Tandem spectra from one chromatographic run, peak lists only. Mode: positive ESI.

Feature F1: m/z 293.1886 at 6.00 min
> 50 %: 153.030 | 15–50 %: 98.982 | 4–15 %: 149.022 151.111 154.034 155.033 163.025 163.114 179.140 277.211 285.072 | ≤ 4 %: 109.025 109.102 123.077 165.124 177.123 189.107 206.995 215.128 221.068 231.054 274.176

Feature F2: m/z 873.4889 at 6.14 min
> 50 %: 873.486 | 15–50 %: 111.042 201.111 | 4–15 %: 101.059 129.053 183.100 202.115 255.155 273.169 473.272 | ≤ 4 %: 102.064 137.094 175.074 184.102 221.080 274.172 320.137 383.212 401.217 474.275 801.421 802.427

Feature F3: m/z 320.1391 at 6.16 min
> 50 %: 320.137 | 15–50 %: 275.078 | 4–15 %: 101.057 111.043 147.031 185.011 193.051 257.068 263.236 318.142 318.210 | ≤ 4 %: 123.117 125.052 133.104 138.043 141.028 165.041 259.062 279.100 281.247 282.244 305.230

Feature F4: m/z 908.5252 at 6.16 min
> 50 %: 201.110 801.437 891.499 908.520 | 15–50 %: 111.043 129.052 137.097 183.100 255.155 273.167 401.216 473.276 601.321 641.318 673.376 841.416 873.479 874.480 893.519 | 4–15 %: 274.177 465.237 551.396

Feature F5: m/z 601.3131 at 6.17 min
> 50 %: 201.112 601.320 | 15–50 %: 111.043 365.135 | 4–15 %: 101.059 112.045 129.054 202.113 261.108 335.122 366.136 401.215 599.354 | ≤ 4 %: 147.075 165.087 177.052 177.094 178.097 269.217 285.198 389.156 599.311

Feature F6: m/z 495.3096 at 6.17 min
> 50 %: 273.168 | 15–50 %: 265.081 274.168 337.139 477.297 | 4–15 %: 109.101 111.043 125.097 201.107 247.071 247.096 275.171 279.180 321.206 327.137 348.117 405.237 457.265 464.358 478.299 493.276 493.341

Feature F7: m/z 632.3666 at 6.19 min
> 50 %: 337.103 615.333 632.365 | 15–50 %: 111.042 317.206 333.179 335.123 338.104 351.179 352.182 365.135 616.338 | 4–15 %: 177.089 339.192 355.218 369.190 415.227 543.276 616.163 629.428 629.544 630.346

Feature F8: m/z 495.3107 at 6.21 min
> 50 %: 273.170 | 15–50 %: 111.044 274.172 477.295 | 4–15 %: 201.112 265.080 337.139 405.234 478.296 493.227 | ≤ 4 %: 95.086 129.054 183.103 202.124 203.112 275.175 293.132 295.206 328.693 340.112 493.316 495.312

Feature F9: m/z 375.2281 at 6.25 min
> 50 %: 375.226 | 15–50 %: 235.069 | 4–15 %: 107.086 171.098 245.133 333.205 | ≤ 4 %: 105.030 146.990 149.058 163.077 165.051 177.089 180.067 195.121 204.057 207.110 215.059 233.038 236.080 247.130 247.174 373.209

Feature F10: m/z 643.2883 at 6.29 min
> 50 %: 365.135 | 15–50 %: 366.138 367.244 | 4–15 %: 381.121 | ≤ 4 %: 367.139 368.249

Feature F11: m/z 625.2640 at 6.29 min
> 50 %: 625.261 | 4–15 %: 105.032 106.077 119.084 137.052 158.107 177.087 206.092 210.131 267.175 274.143 279.161 279.220 287.186 301.140 323.212 350.169 365.141 391.225 447.287 575.363 623.306

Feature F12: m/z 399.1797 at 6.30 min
> 50 %: 399.177 | 15–50 %: 177.089 | 4–15 %: 105.032 178.095 | ≤ 4 %: 95.048 97.062 129.968 131.088 164.115 194.981 252.080 252.873 258.107 259.284 277.142 278.101 293.204 301.145 341.215 350.057 374.230 397.119

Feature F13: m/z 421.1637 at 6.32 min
> 50 %: 421.162 | 15–50 %: 341.267 | 4–15 %: 105.039 159.114 178.090 182.031 205.089 207.170 207.216 215.178 221.133 221.186 239.234 245.233 259.165 274.318 278.021 333.180 340.684 418.196 419.284 419.322

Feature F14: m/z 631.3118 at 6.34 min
> 50 %: 631.309 | 15–50 %: 337.103 | 4–15 %: 119.049 335.194 338.107 | ≤ 4 %: 105.037 106.036 124.080 133.092 177.087 177.110 191.106 246.140 247.049 253.154 265.143 319.221 366.167 524.287 543.312 623.331 629.341

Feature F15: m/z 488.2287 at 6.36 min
> 50 %: 149.058 177.090 | 15–50 %: 105.032 | 4–15 %: 123.043 147.078 150.063 151.060 349.162 350.170 488.230 | ≤ 4 %: 178.094 179.090 193.117 317.137 322.222 339.038 381.084 419.180 437.190 443.171 453.334 469.342

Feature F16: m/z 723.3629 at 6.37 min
> 50 %: 177.090 377.193 | 15–50 %: 105.033 111.043 201.111 401.216 577.299 578.301 | 4–15 %: 101.059 129.053 178.094 202.114 365.135 378.197 379.150 395.205 402.219 529.264 530.267 601.319 705.345 706.346

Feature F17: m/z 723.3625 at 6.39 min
> 50 %: 177.090 | 15–50 %: 105.032 201.111 377.194 401.216 577.299 | 4–15 %: 101.059 111.044 129.054 178.094 183.101 202.116 378.199 379.149 395.206 402.217 529.264 578.303 579.308 601.318 705.347 706.354

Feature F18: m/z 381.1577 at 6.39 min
> 50 %: 379.151 381.154 | 15–50 %: 275.079 | 4–15 %: 94.129 105.033 106.036 123.043 177.091 182.114 189.167 201.105 203.033 239.059 257.066 275.194 323.158 343.228 361.267 365.273 378.233 379.245 379.287

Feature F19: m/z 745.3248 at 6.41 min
> 50 %: 105.032 125.094 137.108 177.090 367.245 | 15–50 %: 91.055 123.044 127.113 181.120 196.015 222.139 287.688 315.280 345.190 352.218 369.220 377.197 423.240 563.344 583.335 585.363 743.420

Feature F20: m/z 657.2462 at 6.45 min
> 50 %: 657.241 | 15–50 %: 177.089 | 4–15 %: 105.033 106.033 123.045 133.084 379.199 453.334 641.469 642.487 | ≤ 4 %: 101.057 109.100 111.044 149.061 355.187 365.130 399.178 408.406 618.548 639.430 640.481 653.418

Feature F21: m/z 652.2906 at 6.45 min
> 50 %: 337.103 | 15–50 %: 105.034 177.091 338.109 377.198 | 4–15 %: 162.076 176.175 178.095 215.131 243.144 323.240 339.114 365.128 365.216 366.142 378.198 405.218 434.202 522.345 607.875 635.428 649.445

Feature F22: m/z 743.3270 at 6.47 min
> 50 %: 743.326 | 15–50 %: 105.032 729.523 | 4–15 %: 111.046 179.057 212.127 271.267 284.751 315.170 320.729 365.132 367.138 377.197 401.186 401.226 421.179 446.996 602.837 674.176 709.439 721.420 741.364

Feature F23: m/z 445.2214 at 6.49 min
> 50 %: 445.217 | 15–50 %: 177.090 443.335 | 4–15 %: 105.031 114.089 125.047 133.090 146.097 153.078 163.075 174.989 177.113 178.090 179.103 216.218 243.155 273.183 412.261 428.438 429.298 430.341 442.312

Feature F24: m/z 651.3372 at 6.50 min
> 50 %: 651.334 | 15–50 %: 337.102 | 4–15 %: 338.105 | ≤ 4 %: 145.102 191.108 201.108 210.116 220.011 265.158 276.152 277.091 293.221 365.130 368.273 374.207 431.889 481.758 549.316 632.358 648.390 648.929 649.448

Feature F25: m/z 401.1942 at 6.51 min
> 50 %: 401.191 | 15–50 %: 399.308 | 4–15 %: 111.071 123.044 145.025 247.086 | ≤ 4 %: 121.100 126.998 163.070 177.086 201.114 207.204 226.065 229.070 281.206 287.125 300.162 322.140 328.149 340.658 360.879 399.365

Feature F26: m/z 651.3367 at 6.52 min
> 50 %: 651.334 | 15–50 %: 337.102 | 4–15 %: 338.106 648.935 649.434 | ≤ 4 %: 133.085 144.077 186.123 188.108 219.124 221.139 251.128 339.105 344.175 365.133 366.132 429.253 614.402 630.440 631.357 640.909 647.385

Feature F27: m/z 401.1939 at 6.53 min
> 50 %: 399.306 401.193 | 4–15 %: 103.037 105.029 135.044 141.066 163.057 177.083 178.099 195.100 199.125 201.117 205.100 206.104 235.201 255.163 265.156 269.088 277.193 281.236 337.178 398.295

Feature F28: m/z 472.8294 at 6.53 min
> 50 %: 461.836 464.816 472.827 | 15–50 %: 221.138 370.735 462.332 462.839 464.312 465.314 470.349 470.850 471.234 | 4–15 %: 133.084 177.110 188.106 233.081 243.150 281.210 436.313 439.355 443.286 465.284

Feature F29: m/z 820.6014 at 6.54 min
> 50 %: 820.596 | 4–15 %: 301.271 353.220 803.576 804.568 817.598 | ≤ 4 %: 133.087 144.095 201.122 221.135 261.108 271.267 358.906 366.140 405.170 465.074 556.272 636.389 777.332 801.411 817.381 817.440

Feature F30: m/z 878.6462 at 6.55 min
> 50 %: 878.638 | 4–15 %: 90.060 133.083 174.128 177.113 179.096 221.132 227.160 243.093 283.030 360.109 376.179 383.194 397.222 479.251 545.307 715.026 759.838 795.548 861.626 875.457 876.540

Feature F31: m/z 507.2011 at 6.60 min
> 50 %: 507.198 | 15–50 %: 105.032 | 4–15 %: 133.085 163.073 177.112 | ≤ 4 %: 106.037 124.081 164.077 166.090 183.206 210.117 221.139 222.140 243.146 271.264 276.149 309.189 327.202 385.157 406.747 407.238 505.311

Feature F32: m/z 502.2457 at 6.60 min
> 50 %: 105.033 163.074 177.090 | 15–50 %: 363.180 | 4–15 %: 133.083 146.092 164.079 178.095 221.135 243.152 364.181 499.235 | ≤ 4 %: 101.061 123.048 125.134 167.003 218.107 220.085 262.131 317.058 348.115 365.194

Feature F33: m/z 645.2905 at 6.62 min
> 50 %: 645.288 | 15–50 %: 365.137 | 4–15 %: 133.087 177.090 177.111 221.138 254.143 283.271 301.268 372.202 403.218 411.367 429.379 459.281 546.837 627.469 628.472 637.934 641.457 641.489 642.484 643.306

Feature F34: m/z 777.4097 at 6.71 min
> 50 %: 777.404 | 15–50 %: 105.033 111.043 177.090 377.195 | 4–15 %: 101.059 129.053 183.098 201.110 378.197 384.243 773.555 | ≤ 4 %: 106.035 112.044 123.044 133.085 165.090 178.095 179.095 255.156 577.301 707.490

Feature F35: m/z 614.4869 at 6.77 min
> 50 %: 614.483 | 15–50 %: 597.454 | 4–15 %: 177.109 315.289 415.252 416.257 598.458 | ≤ 4 %: 133.085 135.100 177.091 183.208 221.136 265.164 271.261 283.179 309.188 327.197 362.236 377.191 397.240 599.453 612.306

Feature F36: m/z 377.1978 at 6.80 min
> 50 %: 377.195 | 15–50 %: 105.033 177.090 | 4–15 %: 195.121 | ≤ 4 %: 106.038 111.044 123.043 129.053 133.084 147.064 151.097 178.094 183.101 196.127 201.111 255.159

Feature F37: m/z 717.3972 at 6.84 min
> 50 %: 717.392 | 4–15 %: 111.043 495.253 513.264 514.270 | ≤ 4 %: 129.052 137.100 183.097 201.110 255.156 273.163 277.137 295.154 305.081 353.223 399.136 423.197 441.213 473.266 474.273 496.259 499.271

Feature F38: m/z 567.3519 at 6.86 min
> 50 %: 553.429 | 15–50 %: 371.225 554.433 567.348 | 4–15 %: 113.129 133.085 177.110 183.208 221.138 265.162 271.263 283.172 315.287 372.230 | ≤ 4 %: 131.072 181.191 223.154 272.266 309.187 328.203 465.377 509.398

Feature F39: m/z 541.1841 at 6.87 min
> 50 %: 541.181 | 15–50 %: 105.031 201.113 327.250 341.175 507.381 | 4–15 %: 129.057 160.987 178.091 222.095 247.158 293.051 317.200 329.177 366.159 377.200 473.304 480.479 498.492 523.426 539.185 539.269

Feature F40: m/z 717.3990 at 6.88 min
> 50 %: 717.393 | 4–15 %: 111.041 129.053 201.111 421.209 423.196 495.254 513.263 | ≤ 4 %: 123.077 125.097 155.099 183.099 241.105 255.157 273.171 337.243 401.210 424.198 473.264 496.266 515.270 696.415

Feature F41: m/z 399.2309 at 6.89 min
> 50 %: 177.090 | 15–50 %: 105.032 | 4–15 %: 106.036 123.041 178.095 | ≤ 4 %: 165.161 166.123 178.165 184.075 195.123 203.115 223.110 261.218 289.072 323.165 337.141 355.899 383.093 383.342 396.238 397.238 397.281

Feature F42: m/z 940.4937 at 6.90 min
> 50 %: 177.090 201.110 940.487 | 15–50 %: 105.032 111.041 255.158 377.194 401.217 601.318 602.321 923.465 | 4–15 %: 129.055 169.099 183.099 231.070 273.167 378.191 529.257 569.260 577.296 778.408 905.458

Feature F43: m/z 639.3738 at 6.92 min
> 50 %: 639.370 | 15–50 %: 325.200 | 4–15 %: 102.065 133.087 142.090 177.110 199.166 201.108 221.132 246.022 309.150 309.188 337.105 366.129 385.143 401.278 402.224 464.264 550.757 632.906 636.428 637.262

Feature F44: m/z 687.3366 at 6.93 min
> 50 %: 687.333 | 4–15 %: 143.104 177.110 183.210 187.092 201.114 227.041 227.126 249.182 283.247 311.303 340.119 355.285 365.141 373.219 396.273 403.072 421.406 441.336 471.346 545.242 685.511

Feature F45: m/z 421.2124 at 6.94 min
> 50 %: 421.210 | 4–15 %: 105.032 133.086 239.148 281.054 | ≤ 4 %: 109.066 109.100 149.987 151.095 154.086 158.197 177.089 179.098 183.205 195.124 199.154 217.078 259.031 259.098 277.091 280.161 402.220

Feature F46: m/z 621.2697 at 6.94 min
> 50 %: 619.438 621.265 | 15–50 %: 105.034 163.074 | 4–15 %: 221.117 369.134 427.174 619.306 | ≤ 4 %: 95.086 129.054 133.085 159.078 247.039 290.273 331.188 365.136 401.195 427.357 468.773 616.805 617.298 618.289

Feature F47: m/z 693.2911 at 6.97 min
> 50 %: 693.285 | 15–50 %: 149.059 | 4–15 %: 105.032 119.085 150.063 177.091 | ≤ 4 %: 106.038 111.043 146.090 155.071 184.066 244.148 251.044 311.294 353.077 355.287 365.131 550.268 677.464 691.315 691.384 691.456

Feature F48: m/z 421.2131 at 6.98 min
> 50 %: 421.210 | 15–50 %: 281.052 | 4–15 %: 105.032 177.089 239.148 | ≤ 4 %: 133.087 165.046 177.961 178.091 179.103 222.964 251.047 255.218 269.241 283.134 301.093 319.175 337.108 376.036 376.297 391.222 401.215

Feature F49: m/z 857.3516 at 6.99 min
> 50 %: 857.349 | 15–50 %: 105.033 177.091 599.284 | 4–15 %: 106.044 123.043 143.109 178.094 257.169 281.053 295.145 399.250 422.202 462.334 463.237 585.291 600.295 740.340 818.545 853.366 854.462 854.508

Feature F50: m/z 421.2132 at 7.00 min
> 50 %: 421.211 | 15–50 %: 239.145 281.053 | 4–15 %: 75.074 106.038 133.085 134.087 149.020 149.068 167.142 177.089 177.113 211.060 221.134 240.150 306.161 337.106 386.760 387.308 402.218 417.184 419.270

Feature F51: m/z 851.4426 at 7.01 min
> 50 %: 377.194 851.438 | 15–50 %: 177.090 | 4–15 %: 105.034 129.052 378.198 379.210 835.361 847.482 849.551 | ≤ 4 %: 201.114 205.086 209.123 269.169 401.208 416.232 585.291 685.727 818.459 826.882 848.487 848.854

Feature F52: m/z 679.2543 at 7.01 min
> 50 %: 365.133 | 15–50 %: 337.103 366.137 | 4–15 %: 117.088 131.081 141.111 177.086 183.105 305.193 338.105 339.116 339.207 342.191 345.128 377.192 395.271 405.719 577.295 595.310 676.431 676.484 677.396

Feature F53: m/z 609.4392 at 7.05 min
> 50 %: 163.074 609.435 | 15–50 %: 133.083 600.922 | 4–15 %: 105.034 164.078 166.093 221.115 222.121 267.157 311.250 312.248 366.136 377.196 395.368 396.366 421.243 427.169 531.386 595.313 601.415 607.435

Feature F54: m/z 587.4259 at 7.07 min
> 50 %: 587.423 | 4–15 %: 133.085 177.073 177.090 377.203 571.301 572.316 578.908 | ≤ 4 %: 115.073 125.128 210.122 260.156 320.128 353.219 365.144 375.308 459.187 480.807 541.340 554.393 579.413 582.377

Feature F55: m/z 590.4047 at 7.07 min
> 50 %: 587.424 587.924 588.426 590.399 | 15–50 %: 133.089 377.192 399.170 411.362 481.156 571.302 578.913 | 4–15 %: 177.088 221.134 251.127 274.178 276.215 295.226 346.966 378.208 417.192 575.396 579.409

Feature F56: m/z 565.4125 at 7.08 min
> 50 %: 565.410 | 15–50 %: 556.895 557.399 | 4–15 %: 133.084 327.249 527.356 545.363 557.899 559.372 559.877 562.391 | ≤ 4 %: 177.109 201.110 221.134 273.166 285.273 320.686 365.135 401.207 429.282 525.297 558.402

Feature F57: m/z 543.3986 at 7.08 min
> 50 %: 543.396 | 15–50 %: 133.084 534.881 535.384 | 4–15 %: 177.112 289.126 289.167 309.192 327.253 377.211 395.473 498.492 523.359 525.383 536.393 537.357 537.864 538.367 541.297 541.438 | ≤ 4 %: 208.133 339.713

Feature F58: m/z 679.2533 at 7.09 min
> 50 %: 365.135 | 15–50 %: 337.104 366.138 | 4–15 %: 265.079 311.291 338.107 339.113 367.143 471.333 499.931 559.418 677.394 | ≤ 4 %: 111.081 174.125 191.004 201.106 279.220 289.199 339.250 387.734 402.275 470.156

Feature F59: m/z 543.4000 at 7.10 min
> 50 %: 543.397 | 15–50 %: 534.885 535.385 | 4–15 %: 133.084 177.109 535.883 537.359 | ≤ 4 %: 111.040 201.109 239.145 273.167 289.165 327.252 349.779 371.244 377.211 436.767 439.254 494.839 525.361 536.388 537.861

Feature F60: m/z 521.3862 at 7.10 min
> 50 %: 521.382 | 15–50 %: 133.085 512.872 513.371 515.344 | 4–15 %: 102.066 105.032 131.068 177.091 177.109 178.093 239.150 285.274 406.248 414.758 493.824 513.872 514.378 515.849 516.862 | ≤ 4 %: 333.192 516.340

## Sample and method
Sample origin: Homo sapiens
Instrument: maXis
Sample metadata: material: skin swab
Title: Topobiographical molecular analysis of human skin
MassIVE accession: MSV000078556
